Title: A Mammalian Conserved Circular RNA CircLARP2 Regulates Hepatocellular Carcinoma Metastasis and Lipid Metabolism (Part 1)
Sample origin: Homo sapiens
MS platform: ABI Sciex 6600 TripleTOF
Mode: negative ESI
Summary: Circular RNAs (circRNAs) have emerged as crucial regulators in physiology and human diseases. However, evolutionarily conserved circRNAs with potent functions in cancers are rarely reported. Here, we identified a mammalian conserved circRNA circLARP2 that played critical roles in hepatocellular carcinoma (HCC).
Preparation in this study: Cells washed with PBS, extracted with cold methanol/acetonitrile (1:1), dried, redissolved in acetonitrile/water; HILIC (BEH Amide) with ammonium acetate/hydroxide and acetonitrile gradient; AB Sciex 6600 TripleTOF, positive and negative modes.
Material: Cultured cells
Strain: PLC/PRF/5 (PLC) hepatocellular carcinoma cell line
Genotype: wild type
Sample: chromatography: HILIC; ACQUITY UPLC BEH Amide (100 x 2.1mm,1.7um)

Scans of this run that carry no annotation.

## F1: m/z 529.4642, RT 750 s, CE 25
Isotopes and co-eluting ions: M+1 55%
1) 114.7182,2
2) 119.9805,2
3) 258.7555,2
4) 529.4647,100

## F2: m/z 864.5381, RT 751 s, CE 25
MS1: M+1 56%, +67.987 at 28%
1) 112.9851,10
2) 255.2349,9
3) 279.2351,5
4) 281.2499,70
5) 283.2652,6
6) 305.2492,6
7) 309.2815,100
8) 329.2499,5
9) 333.2827,16
10) 436.2836,5
11) 464.3191,5
12) 728.5637,89
13) 796.5642,17
14) 818.5296,9

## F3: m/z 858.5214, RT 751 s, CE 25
1) 78.9582,7
2) 112.9850,3
3) 164.9269,2
4) 168.0430,19
5) 169.0470,2
6) 223.9644,2
7) 255.2347,2
8) 281.2492,18
9) 307.2650,3
10) 309.2805,11
11) 411.2092,3
12) 439.2400,4
13) 520.2382,8
14) 548.2728,5
15) 728.5667,2
16) 797.6592,5
17) 798.6616,100
18) 858.5216,35

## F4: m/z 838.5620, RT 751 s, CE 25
1) 86.0464,4
2) 104.0951,4
3) 199.2475,4
4) 255.2334,100
5) 255.2619,7
6) 281.2508,12
7) 283.2659,30
8) 303.2344,58
9) 307.2650,87
10) 309.2801,9
11) 440.8361,5
12) 689.6378,4
13) 702.5463,53
14) 770.5682,28
15) 778.6135,10
16) 838.5745,6

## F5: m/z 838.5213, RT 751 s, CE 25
1) 112.9852,6
2) 236.8392,4
3) 255.2338,100
4) 281.2509,11
5) 283.2642,35
6) 303.2343,61
7) 307.2651,87
8) 309.2833,10
9) 365.2455,5
10) 464.3145,8
11) 480.3084,6
12) 702.5482,54
13) 745.7885,5
14) 770.5674,36
15) 778.6057,13

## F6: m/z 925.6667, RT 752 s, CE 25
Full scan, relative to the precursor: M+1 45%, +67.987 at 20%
1) 78.9583,5
2) 112.9850,100
3) 174.9564,6
4) 187.8250,5
5) 344.6507,5
6) 440.3462,5
7) 520.7806,5
8) 797.6593,13
9) 858.5160,15

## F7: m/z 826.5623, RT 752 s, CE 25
1) 85.0287,9
2) 89.0237,100
3) 101.0236,66
4) 113.0239,42
5) 119.0343,67
6) 131.0347,9
7) 143.0350,11
8) 161.0450,10
9) 179.0559,22
10) 281.2498,78
11) 283.2658,17
12) 295.2650,59
13) 297.2801,21
14) 309.2809,9
15) 365.3454,12
16) 420.3852,49
17) 664.6273,41
18) 758.5729,50

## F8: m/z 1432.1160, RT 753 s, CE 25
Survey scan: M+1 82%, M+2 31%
1) 95.0450,5
2) 98.8705,4
3) 121.0591,5
4) 255.2339,100
5) 281.2494,89
6) 298.2439,6
7) 309.2809,36
8) 363.8842,5
9) 446.3044,5
10) 464.3179,18
11) 533.0830,6
12) 702.5487,35
13) 728.5657,49
14) 883.7658,5

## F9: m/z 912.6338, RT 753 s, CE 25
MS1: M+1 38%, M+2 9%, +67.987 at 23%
1) 80.9537,3
2) 112.9849,100
3) 166.1723,3
4) 204.2496,4
5) 293.8635,4
6) 629.8774,5
7) 844.5488,5

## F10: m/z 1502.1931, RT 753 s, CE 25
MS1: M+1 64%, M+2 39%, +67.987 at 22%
1) 80.8789,3
2) 101.7086,3
3) 115.7474,3
4) 140.0109,4
5) 217.1965,3
6) 255.2334,31
7) 256.2388,4
8) 281.2497,100
9) 282.2533,6
10) 301.9488,5
11) 309.2808,35
12) 464.3179,8
13) 702.5454,9
14) 728.4310,6
15) 728.5643,56

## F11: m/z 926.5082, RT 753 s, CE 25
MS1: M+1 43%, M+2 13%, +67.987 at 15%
1) 112.9850,49
2) 170.1158,4
3) 174.9559,24
4) 281.2502,12
5) 309.2797,7
6) 411.2066,9
7) 520.2328,5
8) 523.4084,5
9) 548.2714,22
10) 798.6582,6
11) 858.5204,100

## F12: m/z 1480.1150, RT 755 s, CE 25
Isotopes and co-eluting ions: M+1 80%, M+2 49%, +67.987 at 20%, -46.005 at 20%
1) 78.9576,2
2) 87.0078,2
3) 140.0108,2
4) 255.2332,1
5) 281.2497,100
6) 282.2541,2
7) 290.0887,5
8) 309.2808,14
9) 446.3066,3
10) 464.3141,6
11) 599.0098,1
12) 728.5635,30
13) 729.5641,1
14) 1214.6185,1
15) 1480.1071,3

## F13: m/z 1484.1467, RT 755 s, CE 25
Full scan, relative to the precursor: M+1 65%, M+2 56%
1) 81.0984,3
2) 87.0081,5
3) 148.8793,4
4) 150.8584,4
5) 281.2496,100
6) 282.2527,6
7) 309.2808,54
8) 464.3138,7
9) 693.7910,5
10) 728.5644,31
11) 754.5862,26
12) 1013.2365,5

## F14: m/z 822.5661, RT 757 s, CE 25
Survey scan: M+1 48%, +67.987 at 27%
1) 76.9996,5
2) 140.0115,5
3) 196.0368,4
4) 227.9353,5
5) 241.2555,4
6) 281.2502,55
7) 283.2642,27
8) 305.2489,30
9) 309.2811,100
10) 333.2814,10
11) 337.3128,10
12) 359.2973,68
13) 419.1161,4
14) 462.3068,9
15) 541.9517,4
16) 623.0799,5
17) 754.5777,47
18) 762.6490,6

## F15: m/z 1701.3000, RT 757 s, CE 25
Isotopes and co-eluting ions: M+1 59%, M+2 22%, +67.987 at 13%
1) 78.9582,1
2) 281.2497,100
3) 282.2530,24
4) 301.9009,1
5) 309.2813,6
6) 310.2836,2
7) 446.3074,2
8) 464.3170,7
9) 465.3212,2
10) 728.5637,33
11) 729.5662,27

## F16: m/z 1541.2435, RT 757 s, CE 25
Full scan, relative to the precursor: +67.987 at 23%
1) 78.9582,1
2) 281.2497,100
3) 282.2524,1
4) 309.2813,5
5) 446.3062,3
6) 464.3177,7
7) 728.5635,43
8) 729.5667,2
9) 797.6580,1

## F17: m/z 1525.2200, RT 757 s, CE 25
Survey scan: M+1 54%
1) 119.4516,7
2) 166.8135,7
3) 206.6696,8
4) 220.1526,9
5) 262.7374,9
6) 281.2490,100
7) 282.2521,19
8) 301.5096,10
9) 532.1767,10
10) 728.5673,25
11) 729.5649,29
12) 1446.7297,10

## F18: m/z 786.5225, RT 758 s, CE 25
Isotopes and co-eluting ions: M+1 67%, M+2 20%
1) 78.9583,20
2) 168.0428,49
3) 217.8271,10
4) 281.2495,100
5) 295.2671,12
6) 309.2820,16
7) 335.2978,27
8) 336.3014,47
9) 337.3062,19
10) 521.1442,10
11) 693.6931,10
12) 728.5626,14
13) 739.5646,10

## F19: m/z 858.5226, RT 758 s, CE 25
1) 78.9582,6
2) 122.9843,1
3) 168.0429,18
4) 169.0469,2
5) 797.6585,4
6) 798.6611,100
7) 858.5178,1

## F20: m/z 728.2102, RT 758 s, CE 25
1) 140.0115,1
2) 253.2173,1
3) 281.2496,100
4) 309.2813,4
5) 446.3066,3
6) 464.3171,8

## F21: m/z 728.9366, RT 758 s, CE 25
1) 140.0116,2
2) 281.2496,100
3) 282.2531,12
4) 309.2810,4
5) 446.3061,3
6) 464.3167,7
7) 465.3224,1

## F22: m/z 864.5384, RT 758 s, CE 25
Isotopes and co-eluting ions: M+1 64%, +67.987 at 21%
1) 145.0358,9
2) 281.2496,100
3) 392.3028,10
4) 692.2725,10
5) 728.5651,55
6) 737.0945,9
7) 796.5610,15
8) 818.5367,13

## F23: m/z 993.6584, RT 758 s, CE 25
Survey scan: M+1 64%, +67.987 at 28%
1) 112.9849,100
2) 180.9730,12
3) 215.0285,4
4) 270.9039,4
5) 352.3368,4
6) 472.1935,4
7) 493.7129,4
8) 797.6581,9
9) 865.9946,5
10) 947.7241,6

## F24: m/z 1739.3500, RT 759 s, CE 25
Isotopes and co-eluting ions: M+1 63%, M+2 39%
1) 78.9583,3
2) 82.1617,2
3) 112.2514,2
4) 112.9849,100
5) 113.9878,2
6) 199.4747,2
7) 335.5729,2
8) 797.6587,22
9) 798.6646,20

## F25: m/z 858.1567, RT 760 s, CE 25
1) 78.9582,17
2) 122.9846,2
3) 168.0429,43
4) 169.0461,1
5) 797.5270,1
6) 797.6571,77
7) 798.6611,100

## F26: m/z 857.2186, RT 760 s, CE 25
1) 78.9582,4
2) 122.9844,1
3) 168.0430,18
4) 797.6573,100

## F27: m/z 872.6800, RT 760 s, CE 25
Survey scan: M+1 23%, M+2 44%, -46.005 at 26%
1) 78.9582,40
2) 89.0239,94
3) 101.0237,66
4) 113.0242,56
5) 119.0346,61
6) 152.9950,31
7) 179.0573,35
8) 281.2518,41
9) 307.2665,30
10) 329.2524,45
11) 330.8136,31
12) 336.3026,47
13) 361.3649,31
14) 366.3494,32
15) 637.6857,36
16) 664.6232,67
17) 812.6385,47
18) 826.6793,100

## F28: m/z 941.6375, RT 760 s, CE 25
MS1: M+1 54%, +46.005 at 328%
1) 128.9588,32
2) 129.0549,17
3) 168.0430,19
4) 251.9539,12
5) 266.0287,13
6) 301.9507,20
7) 341.3819,12
8) 797.6550,100

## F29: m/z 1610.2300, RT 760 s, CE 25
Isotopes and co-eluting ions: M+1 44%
1) 78.0128,6
2) 78.9582,22
3) 95.6924,7
4) 107.4499,6
5) 152.8514,6
6) 168.0431,20
7) 213.5006,22
8) 213.5207,6
9) 281.2495,90
10) 282.2538,21
11) 480.7888,6
12) 552.7914,7
13) 728.5588,35
14) 729.5663,29
15) 796.5664,9
16) 797.6601,100
17) 1460.0592,7
18) 1497.3044,7

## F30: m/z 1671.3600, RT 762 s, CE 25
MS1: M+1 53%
1) 78.9582,10
2) 122.9846,1
3) 168.0430,15
4) 797.6575,100
5) 798.6613,98
6) 799.6589,2
7) 857.6856,2
8) 858.6837,2

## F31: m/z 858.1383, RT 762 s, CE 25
1) 78.9582,15
2) 122.9850,2
3) 168.0429,40
4) 169.0465,1
5) 301.9016,1
6) 797.6580,100
7) 798.6616,56

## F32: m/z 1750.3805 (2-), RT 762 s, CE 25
1) 75.6952,6
2) 86.4310,6
3) 148.6971,7
4) 183.7276,7
5) 232.0993,6
6) 301.9022,14
7) 365.3439,7
8) 726.5967,7
9) 748.2625,7
10) 797.6553,100
11) 798.6618,46
12) 970.7209,22
13) 971.7267,11
14) 1566.2075,7
15) 1566.7146,7
16) 2253.4668,9
17) 2361.4802,8
18) 3009.7385,9

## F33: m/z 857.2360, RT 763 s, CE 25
1) 78.9582,6
2) 168.0429,21
3) 797.6573,100

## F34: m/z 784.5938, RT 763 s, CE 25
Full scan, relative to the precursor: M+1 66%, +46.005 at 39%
1) 140.0116,5
2) 267.2357,8
3) 279.2351,11
4) 281.2485,15
5) 283.2649,29
6) 295.2672,4
7) 307.2670,14
8) 309.2823,4
9) 321.2811,100
10) 323.2980,4
11) 335.2968,36
12) 365.3438,3
13) 480.3129,3
14) 784.5970,31

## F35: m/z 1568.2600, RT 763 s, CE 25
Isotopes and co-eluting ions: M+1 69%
1) 75.9163,3
2) 281.2504,10
3) 297.4774,4
4) 307.2654,11
5) 309.2808,10
6) 310.2858,4
7) 335.2970,100
8) 335.3413,6
9) 336.3000,32
10) 418.2780,4
11) 436.2870,8
12) 739.0729,4
13) 754.5763,39
14) 755.5823,34

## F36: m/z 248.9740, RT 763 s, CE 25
1) 84.9863,1
2) 103.1199,1
3) 203.7588,1
4) 248.9740,100

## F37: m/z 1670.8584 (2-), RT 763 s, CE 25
1) 78.9581,3
2) 168.0429,4
3) 797.6573,100
4) 798.6611,46
5) 857.6792,5
6) 858.6813,3

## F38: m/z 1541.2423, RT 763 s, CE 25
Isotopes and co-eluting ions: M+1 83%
1) 78.9583,2
2) 99.4806,1
3) 253.2166,2
4) 281.2497,100
5) 282.2522,1
6) 307.2664,1
7) 309.2810,15
8) 335.2990,7
9) 436.2862,2
10) 446.3070,2
11) 464.3200,5
12) 728.5630,46
13) 729.5626,2
14) 754.5787,4
15) 797.6640,1
16) 1043.1260,1
17) 1156.4772,1
18) 1221.7181,1

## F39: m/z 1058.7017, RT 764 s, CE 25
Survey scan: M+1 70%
1) 105.9681,8
2) 112.9850,100
3) 141.9074,9
4) 687.7880,10
5) 816.0098,10
6) 944.7024,17

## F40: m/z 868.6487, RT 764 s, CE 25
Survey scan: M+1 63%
1) 301.9060,21
2) 305.2501,100
3) 333.2805,85
4) 419.4352,15
5) 446.8536,13
6) 498.3472,12
7) 587.8123,13
8) 808.6274,72

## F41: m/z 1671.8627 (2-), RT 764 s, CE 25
1) 78.9582,5
2) 168.0429,6
3) 797.6576,77
4) 798.6612,100
5) 799.6642,29
6) 857.6790,3
7) 858.6823,5
8) 859.6853,2

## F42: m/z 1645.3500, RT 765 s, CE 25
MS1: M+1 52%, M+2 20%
1) 78.9582,21
2) 122.9847,3
3) 168.0428,30
4) 771.6420,100
5) 772.6454,92
6) 773.6495,3
7) 797.6580,99
8) 798.6612,97
9) 799.6658,3
10) 831.6536,1
11) 832.6641,1
12) 857.6836,2
13) 858.6832,2

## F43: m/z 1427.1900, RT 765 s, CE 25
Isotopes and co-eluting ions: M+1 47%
1) 75.0136,62
2) 113.0196,78
3) 301.9506,100
4) 772.6484,82
5) 798.6590,81
6) 860.1585,69
7) 1035.0752,69

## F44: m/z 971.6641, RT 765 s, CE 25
1) 87.0082,9
2) 89.0236,100
3) 101.0237,76
4) 102.0273,8
5) 113.0238,49
6) 115.9201,9
7) 119.0343,37
8) 130.9833,10
9) 131.0346,6
10) 143.0345,24
11) 149.0453,7
12) 158.9777,48
13) 161.0448,22
14) 179.0561,44
15) 646.6171,9
16) 647.6187,30
17) 791.6658,15
18) 809.6770,20

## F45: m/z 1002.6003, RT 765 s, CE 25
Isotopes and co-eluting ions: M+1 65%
1) 267.9691,100
2) 301.9491,42
3) 437.9037,19
4) 584.5176,24
5) 658.3464,24
6) 959.4678,24

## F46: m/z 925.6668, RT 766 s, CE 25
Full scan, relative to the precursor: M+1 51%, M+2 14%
1) 112.9849,100
2) 168.0429,1
3) 301.9028,1
4) 797.6569,10

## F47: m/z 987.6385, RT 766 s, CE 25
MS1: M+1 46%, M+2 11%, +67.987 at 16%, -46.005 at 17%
1) 118.9656,3
2) 146.9609,27
3) 174.9559,100
4) 286.6874,1
5) 327.3678,2
6) 395.8285,2
7) 413.8700,2
8) 515.6804,2

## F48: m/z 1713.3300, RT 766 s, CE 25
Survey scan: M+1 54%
1) 78.9582,4
2) 88.7373,2
3) 88.7733,2
4) 112.9849,100
5) 151.4357,2
6) 161.5636,2
7) 224.8651,2
8) 499.7601,2
9) 771.6423,10
10) 772.6462,9
11) 797.6541,8
12) 798.6579,11

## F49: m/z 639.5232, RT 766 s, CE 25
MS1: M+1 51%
1) 79.7446,54
2) 81.5353,49
3) 146.6790,49
4) 230.2003,57
5) 255.4436,55
6) 301.9513,100
7) 480.0000,49

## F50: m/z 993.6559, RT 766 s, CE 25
1) 89.0233,8
2) 101.0240,7
3) 112.9850,100
4) 113.0241,6
5) 180.9723,11
6) 303.1845,4
7) 315.2280,4
8) 797.6595,14
9) 947.7157,26

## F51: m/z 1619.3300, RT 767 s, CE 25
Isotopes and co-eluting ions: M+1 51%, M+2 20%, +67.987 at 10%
1) 78.9581,9
2) 122.9848,2
3) 168.0428,13
4) 354.5989,1
5) 771.6417,100
6) 772.6450,98
7) 773.0760,1
8) 773.6379,2
9) 797.6520,1
10) 831.6500,2
11) 832.6636,2

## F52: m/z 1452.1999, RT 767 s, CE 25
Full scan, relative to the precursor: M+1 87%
1) 122.0603,19
2) 771.6469,22
3) 797.6602,100
4) 1256.3407,21
5) 1344.9506,20

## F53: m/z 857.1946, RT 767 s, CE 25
1) 78.9581,5
2) 168.0428,20
3) 797.6574,100

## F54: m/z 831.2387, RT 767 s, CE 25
1) 78.9582,5
2) 168.0430,18
3) 771.6417,100

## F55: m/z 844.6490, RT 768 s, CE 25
1) 78.9581,32
2) 96.9688,5
3) 152.9957,63
4) 253.2184,7
5) 279.2332,15
6) 281.2499,49
7) 283.2650,8
8) 307.2653,48
9) 335.2965,39
10) 339.3283,100
11) 367.3609,8
12) 417.2431,14
13) 419.2569,7
14) 475.3210,60
15) 493.3321,26
16) 503.3559,5
17) 757.5776,75
18) 784.6304,51

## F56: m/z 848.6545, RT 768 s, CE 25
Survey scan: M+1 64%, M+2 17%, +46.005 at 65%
1) 78.9582,7
2) 110.0926,4
3) 168.0434,20
4) 327.2355,6
5) 331.2641,6
6) 335.2970,39
7) 464.4329,6
8) 497.0193,5
9) 684.2066,5
10) 771.6436,18
11) 780.5939,11
12) 798.6602,100

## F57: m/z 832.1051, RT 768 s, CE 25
1) 78.9582,14
2) 122.9847,2
3) 168.0429,37
4) 771.6420,100
5) 772.6449,58

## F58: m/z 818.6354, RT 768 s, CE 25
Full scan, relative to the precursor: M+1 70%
1) 253.2181,6
2) 255.2343,7
3) 281.2494,100
4) 282.2561,4
5) 301.9017,9
6) 304.8976,3
7) 309.2808,14
8) 328.2376,4
9) 357.2817,12
10) 494.3653,8
11) 758.6124,44

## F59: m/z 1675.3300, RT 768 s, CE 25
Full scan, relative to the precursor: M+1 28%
1) 78.9581,23
2) 103.3681,8
3) 104.2870,10
4) 168.0431,28
5) 170.1124,10
6) 221.4677,9
7) 224.3757,10
8) 281.2495,24
9) 301.8985,20
10) 771.6408,35
11) 772.6454,71
12) 773.6445,38
13) 797.6594,49
14) 798.6584,100
15) 799.6595,52
16) 985.3295,12

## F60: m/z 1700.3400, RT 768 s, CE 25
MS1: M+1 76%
1) 78.9580,17
2) 138.5269,7
3) 144.6147,8
4) 168.0431,28
5) 197.5360,7
6) 202.4861,7
7) 220.5152,7
8) 281.2495,14
9) 301.9034,13
10) 335.2971,10
11) 337.3143,7
12) 771.6452,15
13) 797.6585,100
14) 798.6603,98
15) 827.6418,12
16) 860.2100,9
17) 1296.5005,9
18) 1374.8793,7

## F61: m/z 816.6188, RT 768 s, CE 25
1) 164.9863,5
2) 205.9806,5
3) 281.2495,100
4) 283.2437,33
5) 309.2823,14
6) 327.2345,86
7) 419.2592,5
8) 492.3488,7
9) 506.3655,23
10) 729.5521,8
11) 756.5887,28

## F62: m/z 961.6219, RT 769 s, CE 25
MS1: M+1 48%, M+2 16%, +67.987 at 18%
1) 83.8647,1
2) 118.9657,3
3) 128.1717,2
4) 146.9609,28
5) 174.9559,100
6) 233.0026,2
7) 263.8990,2
8) 384.1798,2
9) 536.2642,2
10) 841.2556,2

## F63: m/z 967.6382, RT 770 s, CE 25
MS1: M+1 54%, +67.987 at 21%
1) 112.9849,100
2) 180.9728,10
3) 385.7390,2
4) 397.2080,2
5) 419.7215,2
6) 771.6418,9

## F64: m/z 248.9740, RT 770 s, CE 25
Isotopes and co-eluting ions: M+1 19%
1) 112.9850,6
2) 164.2038,1
3) 248.9740,100

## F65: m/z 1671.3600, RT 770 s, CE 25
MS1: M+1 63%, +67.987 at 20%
1) 77.9572,2
2) 78.9583,14
3) 98.1583,3
4) 119.5166,2
5) 122.9848,3
6) 126.9550,3
7) 134.4111,3
8) 146.6771,3
9) 168.0434,18
10) 301.8990,5
11) 311.5681,3
12) 771.6387,7
13) 772.6470,7
14) 797.6576,100
15) 797.8225,5
16) 798.6614,91
17) 823.6753,9
18) 824.6797,6

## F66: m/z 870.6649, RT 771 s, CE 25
1) 78.9582,30
2) 101.0240,8
3) 152.9954,48
4) 279.2343,11
5) 281.2497,51
6) 283.2663,15
7) 305.2488,48
8) 333.2801,8
9) 335.2957,10
10) 361.3130,11
11) 365.3432,100
12) 417.2433,14
13) 501.3376,58
14) 519.3495,20
15) 738.3265,7
16) 783.5933,85
17) 810.6414,38
18) 824.6693,8

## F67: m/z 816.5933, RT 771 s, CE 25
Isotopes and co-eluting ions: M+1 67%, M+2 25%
1) 78.9583,6
2) 167.8820,4
3) 186.9144,4
4) 229.1962,5
5) 281.2496,100
6) 283.2413,27
7) 309.2816,12
8) 327.2345,53
9) 419.2583,6
10) 488.3523,5
11) 492.3497,7
12) 506.3590,20
13) 756.5941,37
14) 816.5950,23

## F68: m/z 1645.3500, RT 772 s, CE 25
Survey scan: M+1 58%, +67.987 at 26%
1) 78.7507,3
2) 78.9582,20
3) 136.8108,2
4) 148.5816,3
5) 168.0430,28
6) 184.4567,3
7) 725.9837,3
8) 771.6413,92
9) 772.6450,92
10) 797.6565,100
11) 798.6620,100
12) 799.6695,4

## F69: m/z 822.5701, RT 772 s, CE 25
1) 141.0327,7
2) 168.0433,15
3) 250.9267,7
4) 279.2349,28
5) 281.2493,14
6) 305.2504,79
7) 307.2661,45
8) 309.2813,11
9) 331.2664,7
10) 335.2973,100
11) 337.3138,22
12) 650.1649,7
13) 754.5761,56
14) 772.6436,88

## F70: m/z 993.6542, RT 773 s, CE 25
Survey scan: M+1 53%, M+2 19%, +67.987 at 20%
1) 112.9849,100
2) 159.1253,1
3) 180.9729,9
4) 185.8496,1
5) 275.7101,1
6) 301.9473,2
7) 724.6025,1
8) 797.6580,10

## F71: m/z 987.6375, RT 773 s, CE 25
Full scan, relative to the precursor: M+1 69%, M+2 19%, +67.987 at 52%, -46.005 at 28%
1) 118.9657,4
2) 128.8792,2
3) 131.9659,2
4) 146.9609,26
5) 171.9916,1
6) 174.9560,100
7) 199.7683,1
8) 332.3222,2
9) 528.1574,1

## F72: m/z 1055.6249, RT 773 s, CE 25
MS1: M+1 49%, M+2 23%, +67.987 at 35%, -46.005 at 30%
1) 116.9229,3
2) 146.9610,9
3) 174.9560,100
4) 205.8128,3
5) 217.8348,4
6) 242.9444,14
7) 260.2596,3
8) 405.1641,3

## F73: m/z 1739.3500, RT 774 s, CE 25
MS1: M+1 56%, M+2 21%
1) 78.9582,3
2) 112.9849,100
3) 120.2525,2
4) 145.8328,2
5) 148.2422,2
6) 301.9026,4
7) 528.3564,2
8) 589.6349,2
9) 786.3203,2
10) 797.6586,23
11) 798.6617,23
12) 1228.0490,3

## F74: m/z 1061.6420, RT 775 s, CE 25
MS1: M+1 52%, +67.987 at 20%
1) 91.9443,3
2) 112.9850,100
3) 139.0344,3
4) 180.9729,12
5) 214.8927,3
6) 248.9614,8
7) 288.3151,4
8) 856.8713,4
